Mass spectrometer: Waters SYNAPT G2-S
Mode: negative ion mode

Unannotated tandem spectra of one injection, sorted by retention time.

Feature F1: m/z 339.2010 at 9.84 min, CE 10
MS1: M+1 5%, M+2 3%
209.8573 ... 26
278.7984 ... 19
335.2628 ... 11
339.1994 ... 100

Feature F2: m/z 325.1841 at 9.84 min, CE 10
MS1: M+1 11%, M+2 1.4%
109.0777 ... 21
130.9639 ... 31
132.9232 ... 14
146.9599 ... 11
183.0134 ... 42
194.0530 ... 14
239.9045 ... 14
276.0665 ... 18
325.1852 ... 100

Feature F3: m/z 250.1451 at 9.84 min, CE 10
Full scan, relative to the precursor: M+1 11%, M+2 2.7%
250.1441 ... 100
250.1524 ... 28

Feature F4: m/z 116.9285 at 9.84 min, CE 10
99.9271 ... 100
116.9284 ... 51

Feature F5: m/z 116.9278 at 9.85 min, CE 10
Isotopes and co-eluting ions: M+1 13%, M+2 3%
63.0571 ... 29
71.8887 ... 34
76.9649 ... 15
80.0443 ... 18
94.9459 ... 24
113.0104 ... 24
116.9287 ... 100

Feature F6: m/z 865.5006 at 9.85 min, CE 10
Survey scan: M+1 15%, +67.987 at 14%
327.2366 ... 70
417.0231 ... 23
641.0558 ... 14
657.6832 ... 32
705.0602 ... 23
865.5033 ... 100

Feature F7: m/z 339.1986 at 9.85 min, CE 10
183.0136 ... 100
186.1113 ... 30
197.0282 ... 26
267.9841 ... 23
272.8549 ... 20
274.8815 ... 38
339.1943 ... 93

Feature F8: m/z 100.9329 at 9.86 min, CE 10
77.8395 ... 100
94.3065 ... 70

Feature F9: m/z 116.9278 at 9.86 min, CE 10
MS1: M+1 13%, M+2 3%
99.9256 ... 30
99.9293 ... 93
116.9279 ... 100

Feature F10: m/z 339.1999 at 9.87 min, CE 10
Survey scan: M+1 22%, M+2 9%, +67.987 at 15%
120.0502 ... 11
183.0079 ... 8
183.0138 ... 10
210.8215 ... 12
253.8553 ... 7
264.2482 ... 7
310.7311 ... 12
339.1974 ... 100

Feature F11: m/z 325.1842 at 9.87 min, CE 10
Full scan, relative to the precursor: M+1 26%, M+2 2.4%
160.9730 ... 16
169.8713 ... 21
192.9274 ... 32
215.8741 ... 28
218.8521 ... 34
227.0108 ... 15
325.1803 ... 100

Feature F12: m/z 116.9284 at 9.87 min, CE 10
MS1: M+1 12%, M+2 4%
116.9261 ... 100
116.9296 ... 44

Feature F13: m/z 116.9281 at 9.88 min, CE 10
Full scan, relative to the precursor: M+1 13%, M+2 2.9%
53.9834 ... 11
69.9941 ... 21
70.0307 ... 15
80.0873 ... 14
82.9254 ... 10
83.8869 ... 25
90.9247 ... 19
99.8795 ... 9
99.9238 ... 19
99.9268 ... 16
103.9530 ... 12
106.0634 ... 15
116.9286 ... 100

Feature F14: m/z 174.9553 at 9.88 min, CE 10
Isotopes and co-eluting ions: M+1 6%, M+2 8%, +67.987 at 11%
62.1792 ... 32
111.6462 ... 62
118.9667 ... 100
131.8156 ... 30

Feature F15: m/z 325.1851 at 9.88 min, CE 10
102.9377 ... 13
183.0085 ... 8
183.0197 ... 7
214.1944 ... 23
269.8315 ... 8
325.1833 ... 100

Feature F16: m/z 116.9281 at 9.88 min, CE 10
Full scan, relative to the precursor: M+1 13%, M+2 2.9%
63.2806 ... 16
116.9253 ... 13
116.9306 ... 100

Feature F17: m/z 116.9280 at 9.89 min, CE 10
70.0490 ... 28
72.8804 ... 44
73.0795 ... 18
95.8602 ... 46
99.9261 ... 100
101.1233 ... 28
112.9626 ... 16
116.9290 ... 71

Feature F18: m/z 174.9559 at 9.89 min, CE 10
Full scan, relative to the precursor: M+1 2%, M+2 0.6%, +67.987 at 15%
130.9620 ... 57
139.8560 ... 100
159.8902 ... 79

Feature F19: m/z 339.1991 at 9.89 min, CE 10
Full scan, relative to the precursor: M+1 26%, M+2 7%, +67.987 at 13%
62.0525 ... 6
100.9318 ... 9
183.0126 ... 26
183.0197 ... 8
185.0155 ... 12
256.9983 ... 10
270.2145 ... 16
295.2632 ... 8
339.1989 ... 100

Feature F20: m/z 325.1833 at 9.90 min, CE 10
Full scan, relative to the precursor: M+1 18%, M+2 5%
144.9206 ... 28
169.8594 ... 32
183.0079 ... 40
183.0150 ... 19
190.9346 ... 24
296.0161 ... 16
307.3100 ... 16
325.1807 ... 100

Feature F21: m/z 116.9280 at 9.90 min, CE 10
53.4483 ... 12
100.9233 ... 23
116.9303 ... 100

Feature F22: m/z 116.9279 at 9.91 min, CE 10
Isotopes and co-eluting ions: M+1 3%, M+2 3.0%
64.9804 ... 48
70.9152 ... 48
75.8792 ... 82
78.9781 ... 74
89.8648 ... 41
100.9230 ... 45
116.9282 ... 100

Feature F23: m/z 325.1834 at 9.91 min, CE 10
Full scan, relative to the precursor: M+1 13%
174.9570 ... 24
183.0138 ... 26
198.0412 ... 36
325.1857 ... 100

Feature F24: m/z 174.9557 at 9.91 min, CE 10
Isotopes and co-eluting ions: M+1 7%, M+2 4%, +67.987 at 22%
130.9691 ... 100
149.3582 ... 100

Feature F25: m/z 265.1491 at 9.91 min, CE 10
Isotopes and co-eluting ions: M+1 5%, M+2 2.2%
150.9135 ... 15
200.8810 ... 36
251.2047 ... 36
265.1454 ... 100

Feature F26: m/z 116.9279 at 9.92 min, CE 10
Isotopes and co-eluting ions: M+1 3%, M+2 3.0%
99.9232 ... 26
116.9288 ... 100

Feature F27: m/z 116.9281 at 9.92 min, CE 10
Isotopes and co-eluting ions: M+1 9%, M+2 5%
58.0897 ... 28
64.9031 ... 40
65.9296 ... 82
74.9812 ... 52
99.9239 ... 31
100.1259 ... 81
100.8607 ... 25
115.1285 ... 45
116.9241 ... 50
116.9292 ... 100

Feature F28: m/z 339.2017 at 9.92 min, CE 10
146.8423 ... 31
146.9238 ... 35
183.0095 ... 100
256.9947 ... 54
272.8769 ... 44

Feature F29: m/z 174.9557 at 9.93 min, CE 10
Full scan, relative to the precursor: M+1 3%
77.8457 ... 68
84.9609 ... 92
106.4022 ... 29
116.9303 ... 100
132.3584 ... 67
174.9570 ... 71

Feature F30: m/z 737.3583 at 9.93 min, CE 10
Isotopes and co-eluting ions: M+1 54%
171.1410 ... 32
411.1473 ... 29
737.3561 ... 100

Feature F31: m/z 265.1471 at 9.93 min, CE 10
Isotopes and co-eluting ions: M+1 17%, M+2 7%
265.1501 ... 100

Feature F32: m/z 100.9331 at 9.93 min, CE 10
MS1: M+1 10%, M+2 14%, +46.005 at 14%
100.9351 ... 100

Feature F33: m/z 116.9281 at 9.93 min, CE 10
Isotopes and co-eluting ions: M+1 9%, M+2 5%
116.9268 ... 100

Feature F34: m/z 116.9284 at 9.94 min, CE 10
54.9530 ... 48
55.8969 ... 62
74.9864 ... 40
85.9301 ... 21
97.0066 ... 24
99.9232 ... 33
103.0484 ... 21
103.1324 ... 60
103.1391 ... 33
109.9826 ... 28
112.1431 ... 52
115.0299 ... 29
115.0740 ... 24
116.9292 ... 100

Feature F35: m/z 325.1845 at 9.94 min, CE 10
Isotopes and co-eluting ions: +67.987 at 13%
121.9434 ... 11
148.9378 ... 23
183.0109 ... 52
183.0166 ... 35
325.1801 ... 100
325.1894 ... 96

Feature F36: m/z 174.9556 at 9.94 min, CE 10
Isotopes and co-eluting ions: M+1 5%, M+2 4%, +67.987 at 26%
99.9243 ... 90
130.9646 ... 100

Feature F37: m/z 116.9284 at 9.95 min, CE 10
99.9237 ... 23
99.9270 ... 33
116.9299 ... 100

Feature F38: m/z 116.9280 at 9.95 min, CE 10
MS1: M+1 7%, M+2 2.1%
58.8977 ... 100
64.8999 ... 41
69.0936 ... 60
73.9210 ... 31
75.0173 ... 69
77.9646 ... 84
80.1142 ... 31
84.1116 ... 31
84.9383 ... 24
87.9739 ... 34
97.0359 ... 38
101.9224 ... 34
113.9739 ... 23
115.0534 ... 50
116.9256 ... 17
116.9291 ... 67

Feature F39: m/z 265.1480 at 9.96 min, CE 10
116.9323 ... 13
207.1743 ... 8
265.1510 ... 100

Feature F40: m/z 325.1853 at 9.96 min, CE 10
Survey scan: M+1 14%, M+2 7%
129.0834 ... 14
178.9294 ... 8
183.0152 ... 75
197.0229 ... 9
297.1474 ... 9
325.1852 ... 100

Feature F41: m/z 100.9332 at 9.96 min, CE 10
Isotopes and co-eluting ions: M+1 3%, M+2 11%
99.9243 ... 100
100.9345 ... 84

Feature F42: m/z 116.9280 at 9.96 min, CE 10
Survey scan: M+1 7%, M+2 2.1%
99.9242 ... 100
116.9251 ... 34
116.9311 ... 83

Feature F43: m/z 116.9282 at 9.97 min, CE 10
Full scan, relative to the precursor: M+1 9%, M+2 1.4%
56.8959 ... 18
62.8905 ... 31
75.9259 ... 94
77.8824 ... 23
99.9254 ... 71
100.9265 ... 23
112.9648 ... 25
113.9691 ... 75
116.9275 ... 100

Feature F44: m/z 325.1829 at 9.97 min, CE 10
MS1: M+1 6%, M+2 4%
92.9113 ... 5
146.0690 ... 5
146.9195 ... 16
192.9268 ... 8
197.0300 ... 19
267.0436 ... 8
278.7816 ... 17
279.1998 ... 13
296.1351 ... 8
325.1826 ... 100

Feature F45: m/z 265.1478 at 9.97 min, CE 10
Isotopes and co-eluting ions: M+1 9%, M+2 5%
204.2537 ... 73
265.1480 ... 100

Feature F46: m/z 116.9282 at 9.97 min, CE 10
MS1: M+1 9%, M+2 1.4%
116.9265 ... 100

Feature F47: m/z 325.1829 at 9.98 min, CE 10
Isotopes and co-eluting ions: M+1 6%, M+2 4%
116.9287 ... 78
183.0082 ... 100

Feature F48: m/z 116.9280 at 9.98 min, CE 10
66.8208 ... 21
67.6026 ... 14
77.6960 ... 15
81.6561 ... 22
99.9256 ... 39
105.6271 ... 24
116.9278 ... 100

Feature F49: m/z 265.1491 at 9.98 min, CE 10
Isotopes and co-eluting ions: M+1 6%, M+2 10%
70.8747 ... 100

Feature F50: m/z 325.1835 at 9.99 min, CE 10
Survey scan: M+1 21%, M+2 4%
101.9522 ... 48
102.9331 ... 41
119.0489 ... 66
130.9665 ... 39
189.1926 ... 39
200.0361 ... 52
249.1685 ... 43
325.1810 ... 100

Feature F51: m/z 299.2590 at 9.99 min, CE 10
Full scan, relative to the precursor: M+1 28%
155.1439 ... 53
232.7824 ... 35
289.9635 ... 23
299.2568 ... 100

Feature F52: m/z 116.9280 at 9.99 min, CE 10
100.9245 ... 36
116.9278 ... 100

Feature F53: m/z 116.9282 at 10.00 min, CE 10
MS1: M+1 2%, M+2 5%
60.0151 ... 40
65.0423 ... 28
78.0976 ... 14
84.8772 ... 21
89.9026 ... 22
97.0776 ... 13
99.9243 ... 56
112.0995 ... 18
116.9291 ... 100

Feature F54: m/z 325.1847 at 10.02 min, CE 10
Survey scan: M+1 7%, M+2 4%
102.9345 ... 24
108.0481 ... 7
134.0496 ... 14
172.9517 ... 7
183.0119 ... 39
184.0137 ... 23
190.0778 ... 24
211.0768 ... 11
214.0792 ... 15
215.1039 ... 15
225.2242 ... 12
228.0527 ... 20
231.0875 ... 11
241.0863 ... 9
245.9686 ... 19
325.1848 ... 100

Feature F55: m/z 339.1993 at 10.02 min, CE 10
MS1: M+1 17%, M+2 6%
132.9227 ... 16
149.9635 ... 22
183.0086 ... 16
190.0854 ... 32
231.9216 ... 18
339.1979 ... 100

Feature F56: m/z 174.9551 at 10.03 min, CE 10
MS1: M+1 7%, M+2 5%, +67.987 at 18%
174.0391 ... 100
175.0713 ... 26

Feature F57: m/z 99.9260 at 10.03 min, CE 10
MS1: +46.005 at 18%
99.9237 ... 100

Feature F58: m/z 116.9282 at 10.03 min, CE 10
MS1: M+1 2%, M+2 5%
99.9254 ... 100
116.9269 ... 35

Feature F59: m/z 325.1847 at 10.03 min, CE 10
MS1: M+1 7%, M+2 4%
120.0566 ... 50
145.9397 ... 19
146.9184 ... 20
169.8765 ... 38
175.8893 ... 18
183.0136 ... 60
197.0292 ... 32
224.0242 ... 28
259.1925 ... 29
325.1812 ... 100
325.1884 ... 69

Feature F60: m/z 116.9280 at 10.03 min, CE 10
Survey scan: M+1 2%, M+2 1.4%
58.0052 ... 64
67.9143 ... 100
68.0278 ... 25
78.9956 ... 31
79.1048 ... 22
85.0750 ... 36
99.9264 ... 34
105.1272 ... 43
105.8473 ... 33
116.9271 ... 28

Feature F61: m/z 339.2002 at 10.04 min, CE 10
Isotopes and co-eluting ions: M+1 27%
103.8979 ... 17
169.8804 ... 87
170.0159 ... 31
178.8612 ... 18
183.0077 ... 29
183.0137 ... 23
212.0880 ... 22
301.0868 ... 37
339.1991 ... 100

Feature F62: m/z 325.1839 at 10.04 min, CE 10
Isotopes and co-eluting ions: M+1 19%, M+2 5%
145.0934 ... 18
148.9398 ... 31
192.8959 ... 17
216.0662 ... 33
258.8537 ... 15
325.1821 ... 100

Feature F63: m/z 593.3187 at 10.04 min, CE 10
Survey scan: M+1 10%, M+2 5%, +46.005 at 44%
285.0442 ... 49
425.1709 ... 100
445.8326 ... 69
